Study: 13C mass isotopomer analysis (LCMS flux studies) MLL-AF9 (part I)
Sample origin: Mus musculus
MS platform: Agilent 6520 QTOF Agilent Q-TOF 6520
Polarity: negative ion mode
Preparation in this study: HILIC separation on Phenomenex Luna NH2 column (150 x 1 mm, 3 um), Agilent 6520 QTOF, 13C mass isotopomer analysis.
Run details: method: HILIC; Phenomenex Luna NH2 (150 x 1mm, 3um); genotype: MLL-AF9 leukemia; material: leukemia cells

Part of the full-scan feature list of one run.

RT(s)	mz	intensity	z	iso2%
935	171.005	2.1e4	1	-
935	173.012	1.4e4	-	-
936	174.937	1.3e4	1	11
938	229.010	1.9e4	1	17
938	425.079	9.7e3	1	17
938	289.032	9.4e3	-	-
939	288.949	2.4e4	1	10
939	382.099	9.4e3	1	17
939	198.953	6.4e3	-	-
939	287.953	5.8e3	-	-
943	261.029	3.0e4	1	-
943	259.021	1.1e4	1	-
944	275.089	5.4e3	-	-
946	322.044	7.1e4	-	-
947	373.098	2.6e4	-	-
948	373.101	2.3e4	1	6
950	121.028	5.6e3	-	-
952	323.027	1.6e5	1	23
952	326.037	2.8e4	-	-
952	327.040	2.2e4	1	-
952	401.005	1.1e4	1	-
953	670.091	1.2e4	1	51
955	346.054	3.3e5	1	15
955	349.064	3.5e4	-	-
955	350.067	3.2e4	1	3
955	693.116	1.5e4	1	43
955	424.031	1.4e4	1	25
955	404.012	1.3e4	1	65
955	696.126	5.5e3	-	-
960	236.022	8.2e3	-	-
964	441.131	1.3e4	-	-
964	247.040	9.3e3	1	-
967	250.039	1.5e4	1	6
968	443.129	5.6e3	-	-
969	312.907	5.5e3	-	-
970	257.923	7.6e3	-	-
970	259.920	5.9e3	-	-
971	606.075	7.3e3	1	54
972	258.920	2.8e4	-	-
972	330.917	9.8e3	-	-
976	305.067	1.6e4	2	-
977	611.144	9.9e4	1	18
977	633.124	6.4e3	1	22
983	330.908	6.6e3	-	-
984	312.894	1.2e4	1	-
985	174.947	3.9e4	-	-
985	234.913	2.6e4	-	-
985	252.924	1.2e4	-	-
985	374.846	1.1e4	-	-
985	434.815	6.6e3	1	48
985	294.881	6.3e3	-	-
985	263.005	6.2e3	-	-
986	236.903	2.2e4	1	7
986	314.883	2.1e4	-	-
986	296.869	1.4e4	-	-
986	312.891	1.1e4	1	-
986	176.936	1.1e4	-	-
986	216.927	8.9e3	-	-
986	194.943	8.8e3	-	-
987	296.871	1.4e4	-	-
987	334.879	5.9e3	-	-
988	254.913	1.5e4	1	-
990	194.906	6.0e3	-	-
991	134.894	2.4e4	-	-
991	136.892	8.6e3	-	-
1001	275.090	5.7e3	-	-
1002	261.071	1.9e4	1	-
1003	247.055	4.0e4	1	-
1003	229.046	2.0e4	1	-
1005	232.923	6.7e3	-	-
1005	379.049	6.4e3	2	-
1005	317.098	5.8e3	-	-
1007	303.084	8.7e3	-	-
1007	366.063	8.0e3	-	-
1008	362.050	6.2e4	1	20
1008	365.060	9.9e3	-	-
1010	289.068	1.0e4	1	-
1010	271.059	6.3e3	-	-
1015	293.996	1.9e4	-	-
1016	191.019	2.5e5	1	-
1016	294.993	8.3e4	1	-
1016	193.026	7.9e4	1	9
1016	296.999	2.8e4	1	12
1016	111.009	2.1e4	-	-
1016	411.077	7.7e3	-	-
1016	112.012	7.3e3	-	-
1016	113.015	6.3e3	-	-
1017	129.019	8.4e3	-	-
1022	347.039	2.4e4	1	21
1024	205.035	7.5e3	-	-
1026	248.023	2.5e4	1	-
1026	82.066	8.3e3	1	-
1027	204.032	3.2e4	-	-
1027	126.055	1.5e4	1	-
1042	579.026	8.6e3	1	-
1043	742.067	1.0e4	1	13
1047	441.131	7.6e3	-	-
1051	247.040	9.4e3	-	-
1053	196.975	8.6e3	-	-
1064	402.009	2.4e4	1	10
1077	402.993	4.6e4	1	22
1077	406.003	8.3e3	-	-
1077	407.007	6.2e3	1	-
1077	440.949	6.1e3	1	-
1080	499.952	1.2e4	1	56
1080	503.991	6.4e3	1	28
1080	448.003	5.7e3	1	17
1081	426.021	1.9e5	1	17
1081	429.030	2.1e4	-	-
1081	463.976	2.0e4	1	24
1081	430.034	1.8e4	1	4
1081	537.910	5.9e3	1	71
1119	481.976	6.8e3	-	-
1120	462.065	1.9e4	1	28
1120	500.021	5.8e3	1	33
1126	510.000	7.8e3	1	-
1126	146.866	6.3e3	-	-
1127	505.987	7.9e4	1	18
1127	217.003	1.0e4	1	-
1127	508.997	8.9e3	-	-
1127	442.016	8.5e3	1	23
1127	144.869	6.6e3	-	-
1128	543.942	2.3e4	1	25
1128	426.021	9.9e3	1	18
1130	482.960	1.6e4	1	23
1148	744.084	6.8e3	1	-
1199	258.920	3.9e4	-	-
1240	247.040	7.5e3	-	-
1263	260.918	6.6e3	-	-
1273	232.923	7.8e3	-	-
1315	276.931	7.4e3	-	-
1330	259.921	1.1e4	-	-
1341	332.916	7.4e3	-	-
1342	258.921	5.3e4	-	-
1342	330.918	1.5e4	-	-
1360	257.924	1.4e4	-	-
1365	380.905	5.6e3	-	-
1376	260.919	7.7e3	-	-
1382	314.905	6.0e3	-	-
1445	312.908	1.3e4	-	-
1568	336.898	1.2e4	-	-
1571	208.934	9.7e3	-	-
1577	232.925	1.5e4	-	-
1582	172.958	3.2e4	-	-
1582	154.947	1.9e4	-	-
1582	664.316	6.0e3	1	56
1582	136.937	5.9e3	-	-
1604	235.180	2.1e4	-	-
1605	271.153	1.4e4	-	-
1608	514.671	5.8e3	2	-
1608	487.280	5.5e3	-	-
1609	1030.353	6.0e3	1	27
1611	271.099	5.6e4	1	6
1611	59.014	3.2e4	1	-
1611	325.033	2.0e4	1	41
1612	211.078	3.1e4	1	6
1612	93.034	1.6e4	1	-
1612	289.057	1.1e4	1	-
1612	563.116	7.3e3	1	55
1613	265.146	7.7e3	-	-
1613	447.017	7.0e3	1	53
1615	297.152	8.4e3	1	-
1616	399.051	2.8e4	1	48
1616	239.058	5.4e3	1	-
1618	311.167	1.7e4	1	-
1622	255.231	2.2e4	1	-
1622	247.041	7.6e3	1	-
1622	281.247	5.7e3	1	-
1623	325.182	1.3e4	1	11
1624	285.097	1.6e5	1	10
1624	345.115	4.0e4	1	-
1624	321.073	3.1e4	1	42
1625	459.017	1.5e4	1	-
1625	461.022	9.1e3	1	-
1627	473.069	1.4e4	1	50
1627	339.199	7.2e3	1	-
1633	283.263	7.9e3	-	-
1634	519.109	3.0e5	1	48
1634	347.089	5.9e3	-	-
1635	383.066	2.8e4	1	83
1636	386.064	5.6e3	-	-
1640	533.037	1.4e4	1	60
1640	547.095	6.6e3	1	49
1641	395.092	2.2e4	1	49
1642	359.116	4.8e4	1	16
1642	223.027	7.2e3	-	-
1646	579.076	7.5e4	1	54
1646	543.098	2.3e4	1	42
1646	957.509	6.8e3	2	-
1647	405.155	6.1e5	1	12
1647	465.174	2.8e5	1	13
1647	311.113	6.6e3	1	-
1647	597.115	6.2e3	1	-
1648	441.131	2.2e6	1	44
1648	593.127	5.4e4	1	55
1648	760.512	4.2e4	1	-
1648	599.230	2.7e4	1	21
1648	539.140	1.2e4	1	31
1648	819.306	5.4e3	1	-
1652	762.519	6.2e3	-	-
